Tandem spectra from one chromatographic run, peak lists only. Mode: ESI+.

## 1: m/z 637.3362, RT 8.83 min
(109.104, 16)|(189.166, 21)|(193.045, 13)|(226.798, 14)|(313.114, 21)|(331.997, 13)|(337.021, 75)|(338.028, 19)|(362.921, 28)|(373.153, 14)|(393.084, 100)|(394.090, 18)|(431.741, 20)|(431.927, 14)|(469.116, 24)|(525.185, 54)|(526.196, 16)|(526.284, 15)|(572.397, 13)|(581.239, 65)|(582.246, 23)|(635.403, 16)

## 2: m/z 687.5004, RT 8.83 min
(107.086, 8)|(143.820, 9)|(164.046, 15)|(203.112, 10)|(277.123, 8)|(277.180, 8)|(299.199, 13)|(307.180, 9)|(313.132, 8)|(349.196, 11)|(355.225, 100)|(355.291, 10)|(356.228, 30)|(357.232, 14)|(360.074, 8)|(362.920, 10)|(380.175, 9)|(430.922, 8)|(464.254, 8)|(533.303, 9)|(611.371, 8)|(617.366, 18)

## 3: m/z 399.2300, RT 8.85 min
(126.088, 41)|(152.068, 43)|(245.071, 41)|(257.131, 42)|(262.937, 46)|(271.152, 38)|(288.926, 54)|(303.137, 38)|(318.143, 40)|(339.228, 38)|(339.284, 53)|(348.239, 40)|(350.285, 57)|(365.150, 44)|(371.986, 44)|(374.265, 37)|(376.651, 100)|(377.159, 44)|(394.350, 45)|(396.309, 40)|(397.253, 69)|(397.330, 76)

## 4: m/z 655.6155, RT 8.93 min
(137.061, 10)|(153.056, 10)|(226.950, 11)|(243.929, 10)|(245.077, 10)|(263.198, 10)|(299.158, 11)|(302.839, 13)|(329.074, 11)|(338.250, 14)|(339.287, 100)|(340.292, 45)|(399.677, 10)|(452.778, 12)|(464.268, 10)|(498.917, 11)|(499.152, 13)|(539.360, 18)|(554.802, 11)|(565.864, 13)|(584.364, 15)|(652.447, 10)

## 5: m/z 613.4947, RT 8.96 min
(173.145, 41)|(215.131, 32)|(216.148, 31)|(226.954, 100)|(232.105, 39)|(241.084, 37)|(243.888, 36)|(258.032, 39)|(301.148, 54)|(301.172, 43)|(345.059, 40)|(371.245, 45)|(407.968, 43)|(412.948, 36)|(422.073, 36)|(479.185, 34)|(499.290, 32)|(543.403, 39)|(547.843, 34)|(556.251, 32)|(574.008, 32)|(594.924, 35)

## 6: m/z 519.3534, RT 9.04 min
(184.890, 49)|(214.087, 48)|(236.128, 47)|(242.064, 52)|(270.318, 69)|(289.180, 59)|(293.130, 61)|(317.214, 37)|(318.214, 76)|(327.239, 55)|(361.195, 100)|(363.201, 55)|(403.246, 40)|(405.249, 57)|(413.243, 49)|(435.829, 71)|(474.041, 63)|(489.268, 51)|(516.338, 67)|(516.390, 83)|(517.358, 39)|(517.406, 48)

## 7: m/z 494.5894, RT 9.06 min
(109.063, 66)|(179.114, 90)|(226.953, 100)|(242.282, 66)|(267.126, 90)|(307.226, 80)|(311.300, 75)|(365.218, 59)|(425.203, 66)|(449.265, 75)|(466.229, 71)|(467.885, 67)

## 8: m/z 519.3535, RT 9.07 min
(191.073, 92)|(197.132, 71)|(239.144, 58)|(240.151, 62)|(245.105, 63)|(264.110, 58)|(314.278, 62)|(318.203, 62)|(373.096, 62)|(395.121, 69)|(403.245, 100)|(404.256, 100)|(409.122, 88)|(465.241, 68)|(475.840, 69)|(479.310, 63)|(481.353, 60)|(487.332, 66)|(490.302, 65)|(516.385, 60)|(517.357, 77)|(517.377, 95)

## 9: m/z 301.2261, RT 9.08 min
(96.936, 18)|(97.098, 18)|(109.133, 22)|(138.134, 22)|(139.076, 20)|(139.114, 18)|(144.071, 23)|(153.132, 20)|(154.133, 19)|(195.203, 19)|(221.006, 18)|(226.136, 19)|(239.230, 41)|(240.241, 27)|(241.248, 19)|(258.251, 100)|(259.250, 18)|(268.093, 20)|(276.259, 29)|(276.289, 22)|(299.111, 23)|(299.199, 18)

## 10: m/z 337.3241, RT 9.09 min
(155.178, 33)|(157.165, 33)|(213.153, 32)|(229.115, 38)|(235.134, 32)|(240.243, 39)|(253.286, 31)|(258.242, 36)|(259.251, 47)|(274.697, 35)|(275.264, 77)|(276.193, 36)|(285.229, 49)|(294.230, 84)|(294.323, 36)|(294.732, 57)|(297.321, 53)|(303.237, 100)|(308.895, 31)|(312.238, 35)|(313.203, 65)|(335.294, 33)

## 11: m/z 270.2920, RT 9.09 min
(168.987, 92)|(185.827, 67)|(197.887, 88)|(201.869, 87)|(223.198, 85)|(227.119, 69)|(244.868, 75)|(245.825, 75)|(247.169, 85)|(256.027, 87)|(268.119, 100)

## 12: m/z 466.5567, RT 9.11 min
(113.054, 76)|(242.287, 79)|(243.292, 71)|(247.244, 81)|(301.213, 64)|(303.324, 100)|(351.313, 74)|(365.199, 62)|(382.940, 83)|(441.055, 71)|(442.197, 90)|(464.138, 62)|(464.516, 69)

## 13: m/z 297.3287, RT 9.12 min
(97.099, 4)|(123.114, 3)|(125.136, 5)|(139.144, 5)|(155.175, 5)|(187.165, 4)|(199.163, 4)|(201.179, 5)|(226.963, 6)|(239.235, 14)|(240.241, 5)|(257.153, 4)|(257.248, 100)|(258.248, 18)|(259.168, 4)|(261.248, 5)|(275.198, 7)|(275.260, 15)|(276.265, 7)|(285.220, 5)|(295.198, 4)

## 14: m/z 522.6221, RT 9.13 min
(172.133, 57)|(184.885, 66)|(187.007, 88)|(239.119, 69)|(270.331, 100)|(312.678, 57)|(358.163, 62)|(361.224, 58)|(388.844, 65)|(445.338, 68)|(448.123, 58)|(454.172, 51)|(461.138, 55)|(519.339, 68)

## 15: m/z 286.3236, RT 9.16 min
(70.026, 8)|(123.111, 6)|(193.198, 6)|(197.096, 6)|(209.081, 7)|(220.923, 5)|(226.259, 6)|(229.007, 6)|(233.967, 8)|(249.902, 7)|(252.186, 9)|(253.160, 8)|(261.897, 7)|(268.297, 12)|(284.132, 7)|(284.253, 9)|(284.294, 100)|(284.330, 14)

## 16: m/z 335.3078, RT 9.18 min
(111.113, 67)|(137.133, 66)|(139.053, 79)|(182.911, 62)|(205.054, 62)|(205.933, 66)|(211.245, 74)|(256.129, 61)|(258.271, 67)|(259.068, 61)|(272.862, 80)|(288.879, 82)|(291.217, 82)|(295.201, 72)|(305.181, 72)|(307.218, 69)|(316.969, 64)|(319.237, 74)|(332.211, 64)|(333.168, 66)|(333.205, 100)|(333.278, 64)

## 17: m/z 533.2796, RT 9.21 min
(119.086, 21)|(175.956, 14)|(198.983, 13)|(226.955, 12)|(229.124, 12)|(287.061, 13)|(294.231, 14)|(359.651, 19)|(390.124, 14)|(399.278, 13)|(442.217, 14)|(462.300, 13)|(475.354, 16)|(486.204, 18)|(496.321, 14)|(500.219, 29)|(515.243, 45)|(518.315, 14)|(530.408, 100)|(531.318, 21)|(531.386, 29)|(531.418, 34)

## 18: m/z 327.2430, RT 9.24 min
(97.067, 41)|(97.085, 58)|(123.118, 100)|(153.124, 45)|(158.128, 47)|(183.140, 53)|(190.969, 57)|(196.163, 53)|(221.873, 42)|(228.200, 74)|(259.119, 45)|(283.116, 41)|(285.279, 43)|(286.301, 45)|(286.775, 47)|(301.883, 57)|(303.019, 44)|(304.128, 46)|(313.199, 49)|(325.103, 44)|(325.165, 81)|(325.241, 43)

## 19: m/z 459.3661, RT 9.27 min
(92.995, 61)|(109.065, 65)|(151.073, 58)|(179.078, 38)|(180.109, 53)|(189.163, 73)|(247.101, 56)|(320.181, 71)|(327.224, 89)|(339.254, 70)|(349.299, 70)|(366.326, 56)|(384.184, 62)|(389.084, 67)|(424.363, 64)|(428.226, 53)|(441.329, 48)|(441.379, 47)|(444.339, 64)|(445.368, 48)|(457.310, 100)

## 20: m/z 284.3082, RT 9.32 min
(70.018, 60)|(92.112, 57)|(125.097, 55)|(127.151, 60)|(132.958, 54)|(135.116, 60)|(143.141, 57)|(149.139, 65)|(153.126, 90)|(155.106, 65)|(166.177, 54)|(167.156, 67)|(177.163, 89)|(191.181, 55)|(197.043, 54)|(199.175, 55)|(243.134, 59)|(243.156, 71)|(247.244, 73)|(266.267, 84)|(268.300, 100)|(282.283, 88)

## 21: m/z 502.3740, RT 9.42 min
(109.063, 43)|(154.962, 51)|(158.965, 51)|(179.104, 49)|(187.080, 43)|(226.953, 100)|(249.113, 45)|(261.091, 58)|(281.899, 46)|(343.652, 53)|(346.173, 46)|(362.201, 48)|(416.241, 46)|(430.238, 46)|(434.699, 51)|(446.312, 53)|(455.216, 47)|(458.862, 48)|(460.262, 55)|(461.223, 64)|(465.383, 48)|(480.262, 44)

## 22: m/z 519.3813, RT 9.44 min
(109.025, 41)|(135.025, 37)|(143.083, 47)|(157.103, 47)|(255.048, 46)|(270.322, 33)|(271.316, 36)|(276.083, 100)|(284.290, 45)|(306.881, 34)|(333.290, 37)|(337.193, 44)|(351.288, 50)|(372.158, 50)|(377.194, 38)|(381.283, 35)|(502.328, 43)|(510.780, 42)|(516.292, 37)|(517.310, 43)|(517.376, 47)

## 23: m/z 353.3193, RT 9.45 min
(131.092, 33)|(135.112, 29)|(147.092, 36)|(158.963, 31)|(181.195, 29)|(207.213, 31)|(213.043, 36)|(220.870, 27)|(220.944, 27)|(241.056, 29)|(276.799, 33)|(295.277, 51)|(298.910, 35)|(312.999, 42)|(313.297, 64)|(318.701, 34)|(331.303, 100)|(331.791, 29)|(333.243, 29)|(334.308, 29)|(335.266, 32)|(349.320, 39)

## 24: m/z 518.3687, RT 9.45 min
(113.069, 46)|(143.086, 47)|(208.054, 46)|(226.950, 40)|(235.098, 55)|(235.130, 36)|(235.993, 52)|(270.268, 49)|(276.085, 46)|(353.306, 41)|(362.921, 43)|(388.848, 43)|(422.740, 53)|(500.336, 48)|(515.361, 53)|(515.385, 100)|(516.382, 41)

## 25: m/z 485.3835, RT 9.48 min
(149.136, 100)|(160.101, 66)|(218.042, 68)|(259.189, 68)|(286.247, 85)|(289.780, 70)|(331.172, 72)|(377.186, 81)|(403.082, 100)|(443.282, 70)|(482.318, 74)|(482.520, 74)|(483.242, 79)|(483.303, 72)|(483.538, 55)

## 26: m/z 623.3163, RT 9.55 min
(204.106, 39)|(226.947, 51)|(263.121, 57)|(264.130, 61)|(280.997, 36)|(339.173, 39)|(352.893, 55)|(362.930, 55)|(449.349, 39)|(462.211, 37)|(471.798, 44)|(475.200, 46)|(476.221, 45)|(500.282, 39)|(503.251, 45)|(522.586, 43)|(545.257, 100)|(546.246, 42)|(564.263, 68)|(573.246, 57)|(605.280, 60)|(621.425, 56)

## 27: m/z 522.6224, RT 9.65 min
(125.154, 62)|(137.023, 52)|(145.100, 54)|(149.059, 49)|(165.131, 54)|(184.884, 59)|(226.949, 49)|(251.062, 58)|(268.292, 55)|(270.315, 55)|(271.313, 55)|(281.077, 58)|(294.249, 51)|(335.707, 59)|(338.155, 62)|(403.206, 70)|(406.851, 49)|(423.367, 56)|(455.352, 100)|(485.364, 45)|(507.395, 68)|(520.570, 83)

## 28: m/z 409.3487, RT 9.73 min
(188.102, 41)|(197.135, 30)|(226.948, 52)|(251.986, 39)|(309.196, 31)|(322.778, 30)|(341.247, 33)|(344.231, 33)|(360.316, 35)|(365.385, 30)|(371.161, 36)|(386.089, 41)|(386.226, 42)|(392.309, 33)|(406.308, 35)|(407.311, 100)

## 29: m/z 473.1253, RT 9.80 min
(116.051, 3)|(172.114, 19)|(286.033, 4)|(288.032, 3)|(471.104, 100)

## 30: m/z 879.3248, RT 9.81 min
(116.053, 8)|(128.142, 8)|(172.118, 6)|(199.031, 9)|(200.951, 7)|(237.147, 7)|(313.858, 7)|(336.929, 7)|(338.839, 7)|(471.103, 100)|(472.104, 17)|(473.104, 56)|(474.103, 12)|(475.096, 11)|(501.096, 8)|(522.591, 7)|(524.603, 7)|(578.905, 7)|(781.246, 7)|(829.277, 7)|(866.031, 8)|(877.296, 7)

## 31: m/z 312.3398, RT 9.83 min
(113.073, 40)|(115.967, 32)|(139.984, 40)|(144.137, 38)|(158.969, 34)|(232.890, 43)|(242.916, 38)|(246.122, 37)|(247.087, 32)|(247.241, 34)|(248.149, 42)|(256.253, 33)|(292.159, 35)|(310.314, 100)

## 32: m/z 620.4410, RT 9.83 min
(109.079, 41)|(181.115, 44)|(198.060, 44)|(210.153, 49)|(226.948, 100)|(263.133, 42)|(320.247, 44)|(327.148, 40)|(331.228, 47)|(351.261, 43)|(375.293, 41)|(386.312, 52)|(391.202, 42)|(470.803, 42)|(508.371, 46)|(545.258, 45)|(556.832, 41)|(562.256, 46)|(571.644, 41)|(609.409, 42)|(617.919, 52)|(618.436, 67)

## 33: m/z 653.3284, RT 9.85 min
(226.949, 71)|(362.918, 42)|(408.232, 40)|(422.244, 74)|(447.904, 73)|(465.228, 58)|(466.235, 54)|(503.240, 67)|(522.293, 41)|(549.292, 77)|(566.286, 68)|(575.266, 83)|(576.264, 40)|(593.273, 57)|(594.275, 51)|(609.310, 47)|(620.407, 100)|(620.901, 47)|(621.405, 66)|(635.284, 95)|(649.435, 59)|(650.408, 48)

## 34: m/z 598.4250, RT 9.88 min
(133.103, 76)|(163.115, 65)|(226.950, 59)|(307.146, 68)|(327.163, 58)|(348.804, 62)|(358.762, 56)|(362.920, 56)|(378.909, 55)|(463.012, 71)|(484.349, 56)|(500.269, 59)|(514.914, 59)|(581.237, 59)|(587.411, 60)|(595.294, 58)|(595.338, 62)|(595.581, 55)|(595.917, 69)|(596.266, 68)|(596.353, 83)|(596.417, 100)

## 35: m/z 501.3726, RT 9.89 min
(175.083, 8)|(226.952, 47)|(252.872, 13)|(267.153, 5)|(294.937, 9)|(311.255, 6)|(317.689, 6)|(362.928, 6)|(388.848, 5)|(415.094, 5)|(437.360, 7)|(443.387, 5)|(456.844, 5)|(459.349, 6)|(466.307, 5)|(467.193, 5)|(469.278, 5)|(498.303, 6)|(498.930, 10)|(499.073, 6)|(499.396, 100)|(499.504, 6)

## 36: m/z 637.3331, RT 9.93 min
(226.949, 17)|(362.925, 10)|(422.248, 11)|(430.916, 8)|(459.217, 9)|(473.233, 16)|(476.218, 9)|(485.237, 12)|(486.211, 8)|(503.243, 11)|(504.244, 8)|(549.288, 15)|(550.287, 12)|(559.272, 100)|(560.275, 46)|(561.279, 17)|(562.284, 8)|(578.298, 11)|(587.266, 39)|(588.272, 18)|(619.293, 91)|(620.296, 45)

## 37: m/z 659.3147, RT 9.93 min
(155.084, 28)|(226.952, 43)|(288.927, 31)|(303.142, 30)|(318.258, 30)|(323.137, 30)|(536.226, 31)|(537.222, 35)|(561.312, 28)|(563.218, 35)|(571.238, 38)|(581.232, 30)|(585.310, 30)|(587.290, 28)|(599.262, 100)|(600.274, 69)|(609.248, 52)|(615.305, 30)|(627.260, 40)|(628.269, 36)|(631.318, 28)|(641.265, 59)

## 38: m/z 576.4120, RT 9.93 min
(116.052, 30)|(135.055, 37)|(171.171, 29)|(177.051, 29)|(207.103, 100)|(208.103, 27)|(226.958, 35)|(241.010, 34)|(260.886, 28)|(265.105, 28)|(287.178, 29)|(314.078, 30)|(320.231, 30)|(320.256, 35)|(320.855, 28)|(430.916, 27)|(505.305, 32)|(572.995, 29)|(573.381, 46)|(573.888, 28)|(574.357, 33)|(574.399, 42)

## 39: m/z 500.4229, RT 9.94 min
(158.968, 25)|(184.886, 45)|(205.075, 26)|(226.955, 100)|(299.259, 29)|(320.866, 21)|(327.078, 24)|(362.922, 41)|(364.262, 24)|(405.324, 32)|(495.576, 22)|(496.569, 25)|(497.312, 20)|(497.354, 27)|(497.571, 18)|(498.292, 27)|(498.571, 27)

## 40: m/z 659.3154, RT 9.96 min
(229.143, 52)|(252.875, 49)|(302.864, 48)|(407.297, 49)|(439.214, 48)|(463.372, 49)|(471.168, 54)|(488.339, 52)|(517.220, 65)|(522.375, 59)|(526.199, 49)|(526.939, 55)|(540.206, 58)|(583.273, 74)|(599.262, 78)|(600.269, 84)|(619.284, 71)|(621.310, 49)|(627.249, 100)|(628.252, 85)|(641.272, 65)|(642.286, 66)

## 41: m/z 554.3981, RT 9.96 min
(172.107, 55)|(174.115, 53)|(195.073, 49)|(215.116, 57)|(227.075, 63)|(270.275, 50)|(276.151, 49)|(278.185, 54)|(283.134, 50)|(306.323, 61)|(329.171, 55)|(352.909, 55)|(400.155, 47)|(421.244, 50)|(475.364, 54)|(539.370, 54)|(543.381, 100)|(543.886, 47)|(551.398, 78)|(551.886, 54)|(552.401, 86)|(552.609, 61)

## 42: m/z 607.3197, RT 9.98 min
(169.155, 20)|(302.022, 31)|(432.229, 20)|(433.238, 21)|(460.226, 22)|(461.223, 75)|(473.216, 19)|(473.850, 23)|(476.261, 19)|(487.252, 20)|(515.247, 25)|(520.569, 19)|(547.267, 100)|(547.758, 24)|(548.274, 53)|(570.393, 28)|(576.260, 20)|(576.373, 37)|(576.896, 24)|(603.415, 20)|(604.339, 27)|(604.415, 24)

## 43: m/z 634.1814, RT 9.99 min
(226.950, 26)|(362.927, 46)|(407.223, 21)|(422.242, 19)|(430.915, 44)|(459.211, 36)|(473.233, 29)|(474.240, 18)|(477.204, 20)|(486.248, 19)|(518.230, 21)|(549.282, 20)|(550.287, 21)|(559.267, 100)|(560.268, 47)|(576.255, 29)|(578.293, 20)|(587.263, 31)|(588.269, 34)|(619.285, 48)|(620.298, 39)|(621.452, 18)

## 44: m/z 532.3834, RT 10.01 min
(172.857, 69)|(173.056, 69)|(177.117, 67)|(178.114, 98)|(195.136, 77)|(226.950, 100)|(232.123, 87)|(239.230, 98)|(270.988, 85)|(314.804, 88)|(367.314, 69)|(373.218, 90)|(380.280, 81)|(393.216, 71)|(406.260, 75)|(419.264, 83)|(463.349, 79)|(468.798, 90)|(510.407, 92)|(529.372, 92)|(529.838, 92)|(530.341, 69)

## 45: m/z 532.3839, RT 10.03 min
(135.052, 45)|(166.089, 40)|(204.084, 39)|(226.952, 100)|(254.149, 70)|(329.240, 42)|(330.235, 44)|(341.064, 45)|(395.217, 46)|(409.662, 48)|(430.914, 55)|(453.779, 100)|(465.213, 48)|(471.367, 37)|(489.795, 54)|(496.310, 37)|(521.367, 70)|(523.376, 45)|(529.380, 66)|(530.374, 54)|(530.420, 77)|(530.526, 96)

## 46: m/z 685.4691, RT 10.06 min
(158.070, 87)|(261.075, 72)|(287.174, 78)|(311.146, 80)|(323.237, 89)|(337.358, 83)|(366.285, 82)|(367.230, 78)|(396.274, 93)|(435.360, 70)|(441.323, 100)|(465.225, 82)|(478.206, 98)|(500.764, 80)|(522.597, 70)|(532.359, 74)|(533.861, 93)|(547.346, 72)|(599.254, 87)|(642.463, 76)|(665.448, 78)|(683.347, 82)

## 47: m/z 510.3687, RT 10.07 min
(133.080, 6)|(139.070, 7)|(158.972, 5)|(184.893, 7)|(226.947, 10)|(232.129, 5)|(238.132, 6)|(254.286, 5)|(257.119, 6)|(265.098, 6)|(284.807, 7)|(294.939, 6)|(304.793, 6)|(320.192, 7)|(337.266, 5)|(373.211, 6)|(373.781, 5)|(467.779, 5)|(499.356, 8)|(507.367, 8)|(508.370, 7)|(508.578, 100)

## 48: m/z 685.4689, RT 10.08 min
(121.059, 38)|(158.962, 56)|(205.072, 49)|(214.142, 36)|(226.951, 62)|(242.923, 37)|(251.115, 34)|(273.126, 39)|(301.219, 36)|(329.251, 35)|(333.159, 39)|(341.181, 36)|(362.926, 39)|(405.114, 39)|(413.239, 37)|(420.285, 41)|(465.225, 36)|(483.189, 38)|(532.350, 100)|(618.737, 37)|(619.525, 36)|(683.405, 51)

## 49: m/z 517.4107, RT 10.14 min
(128.952, 35)|(145.023, 40)|(226.955, 31)|(227.957, 48)|(247.865, 42)|(259.113, 48)|(267.143, 35)|(319.131, 41)|(377.205, 43)|(382.831, 34)|(475.328, 49)|(477.413, 43)|(515.355, 100)|(515.535, 26)

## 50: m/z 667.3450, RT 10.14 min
(158.966, 29)|(205.126, 35)|(225.186, 33)|(226.953, 30)|(421.238, 42)|(424.268, 29)|(451.218, 30)|(459.310, 32)|(465.230, 66)|(503.253, 33)|(518.270, 34)|(549.286, 65)|(550.278, 55)|(552.279, 31)|(566.288, 100)|(576.273, 40)|(638.352, 31)|(639.300, 29)|(649.293, 40)|(664.927, 40)|(665.415, 43)|(665.457, 46)

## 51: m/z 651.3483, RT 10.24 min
(133.978, 19)|(226.951, 27)|(306.900, 21)|(407.211, 23)|(422.235, 32)|(459.207, 33)|(463.254, 21)|(473.230, 37)|(477.242, 23)|(486.229, 19)|(487.252, 33)|(500.221, 24)|(503.244, 31)|(504.243, 21)|(515.906, 27)|(517.218, 34)|(517.378, 33)|(559.269, 100)|(560.268, 29)|(587.262, 58)|(588.254, 23)|(633.293, 49)

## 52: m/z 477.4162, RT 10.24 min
(116.047, 51)|(138.052, 51)|(149.065, 55)|(149.126, 56)|(181.088, 44)|(185.884, 48)|(262.165, 50)|(297.692, 46)|(342.166, 67)|(345.328, 50)|(351.697, 54)|(435.320, 54)|(444.303, 46)|(445.368, 36)|(474.128, 31)|(475.098, 58)|(475.324, 100)

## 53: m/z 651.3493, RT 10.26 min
(226.949, 49)|(235.129, 19)|(339.186, 18)|(362.924, 20)|(430.917, 17)|(473.226, 28)|(485.221, 18)|(486.203, 22)|(486.237, 28)|(524.301, 19)|(532.249, 25)|(549.284, 26)|(559.268, 76)|(560.270, 49)|(561.288, 31)|(576.283, 19)|(587.275, 45)|(588.269, 18)|(620.414, 20)|(633.303, 100)|(634.308, 45)|(649.457, 26)

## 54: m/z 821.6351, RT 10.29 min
(173.132, 62)|(185.895, 54)|(226.944, 51)|(279.112, 54)|(329.189, 67)|(402.295, 55)|(472.901, 61)|(483.342, 54)|(487.367, 75)|(488.356, 83)|(494.557, 100)|(495.303, 46)|(533.974, 51)|(554.379, 52)|(565.400, 51)|(617.450, 54)|(635.880, 70)|(684.079, 67)|(685.365, 52)|(689.765, 58)|(742.470, 52)|(770.867, 52)

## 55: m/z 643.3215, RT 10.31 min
(184.882, 69)|(206.133, 73)|(226.952, 100)|(265.146, 61)|(288.152, 63)|(303.903, 79)|(308.144, 82)|(309.880, 68)|(345.167, 73)|(371.176, 60)|(376.197, 58)|(442.868, 61)|(448.915, 61)|(490.761, 65)|(539.242, 47)|(566.499, 60)|(622.292, 66)|(639.272, 39)|(641.418, 61)

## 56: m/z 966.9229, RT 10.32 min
(226.950, 8)|(265.960, 5)|(320.851, 5)|(336.835, 5)|(359.207, 5)|(362.928, 5)|(426.999, 4)|(494.565, 100)|(495.298, 48)|(495.495, 6)|(495.573, 27)|(496.305, 16)|(496.576, 8)|(497.313, 6)|(497.577, 5)|(498.154, 5)|(522.614, 8)|(533.212, 5)|(571.460, 4)|(579.472, 6)|(643.282, 12)|(748.748, 5)

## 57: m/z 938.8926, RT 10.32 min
(158.962, 11)|(226.954, 8)|(238.132, 6)|(309.109, 5)|(323.315, 5)|(378.897, 5)|(413.061, 4)|(464.319, 4)|(466.533, 100)|(467.535, 31)|(468.530, 10)|(472.339, 4)|(494.556, 5)|(507.879, 5)|(634.841, 4)|(634.875, 8)|(643.282, 5)|(677.189, 4)|(679.512, 4)|(702.860, 7)|(800.767, 5)|(845.660, 5)

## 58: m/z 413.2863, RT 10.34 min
(171.006, 13)|(200.148, 13)|(201.163, 13)|(236.268, 12)|(273.162, 12)|(276.945, 11)|(281.024, 12)|(282.139, 11)|(283.271, 10)|(301.142, 85)|(302.881, 11)|(324.028, 14)|(345.156, 12)|(371.007, 12)|(388.334, 11)|(397.352, 13)|(410.329, 13)|(410.423, 13)|(410.472, 100)|(411.260, 14)|(411.342, 30)|(411.470, 90)

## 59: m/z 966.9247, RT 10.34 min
(158.967, 10)|(183.148, 9)|(226.952, 9)|(281.024, 8)|(455.343, 11)|(458.909, 8)|(466.547, 14)|(467.545, 11)|(494.564, 100)|(495.570, 48)|(500.910, 8)|(522.590, 17)|(566.917, 12)|(604.947, 8)|(631.481, 9)|(634.850, 10)|(685.449, 8)|(689.405, 8)|(800.586, 10)|(828.717, 10)|(839.853, 9)|(956.712, 9)

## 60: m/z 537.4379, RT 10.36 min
(184.892, 22)|(226.948, 26)|(270.300, 16)|(279.178, 19)|(281.143, 20)|(285.150, 15)|(320.860, 15)|(359.236, 15)|(360.728, 16)|(381.795, 15)|(400.804, 23)|(409.333, 18)|(421.137, 17)|(471.792, 29)|(479.313, 28)|(483.328, 18)|(489.802, 23)|(495.297, 100)|(496.298, 46)|(497.318, 20)|(517.300, 17)|(535.390, 22)

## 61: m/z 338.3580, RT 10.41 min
(111.116, 13)|(121.100, 14)|(123.116, 10)|(125.094, 22)|(125.133, 17)|(179.180, 14)|(184.166, 14)|(184.884, 11)|(191.179, 9)|(195.173, 9)|(198.184, 28)|(212.197, 11)|(226.212, 11)|(240.231, 19)|(257.155, 9)|(261.260, 12)|(268.258, 13)|(296.291, 13)|(298.308, 9)|(303.301, 39)|(321.314, 100)|(322.316, 17)

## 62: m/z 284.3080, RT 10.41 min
(155.181, 84)|(211.049, 96)|(242.058, 100)

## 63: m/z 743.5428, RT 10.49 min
(132.088, 49)|(174.941, 45)|(213.122, 49)|(226.951, 100)|(227.069, 47)|(242.928, 58)|(258.992, 43)|(303.186, 47)|(339.185, 47)|(373.247, 44)|(409.921, 54)|(468.791, 47)|(472.901, 56)|(474.943, 45)|(494.574, 68)|(509.002, 45)|(537.431, 45)|(573.194, 45)|(608.884, 50)|(678.538, 49)|(739.530, 45)|(740.478, 57)

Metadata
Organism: Cyanobacteria
Acquired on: maXis
Preparation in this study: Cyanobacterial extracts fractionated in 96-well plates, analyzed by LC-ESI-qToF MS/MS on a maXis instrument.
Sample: method: LC-ESI-qToF MS/MS, maXis
Title: Cyanobacteria
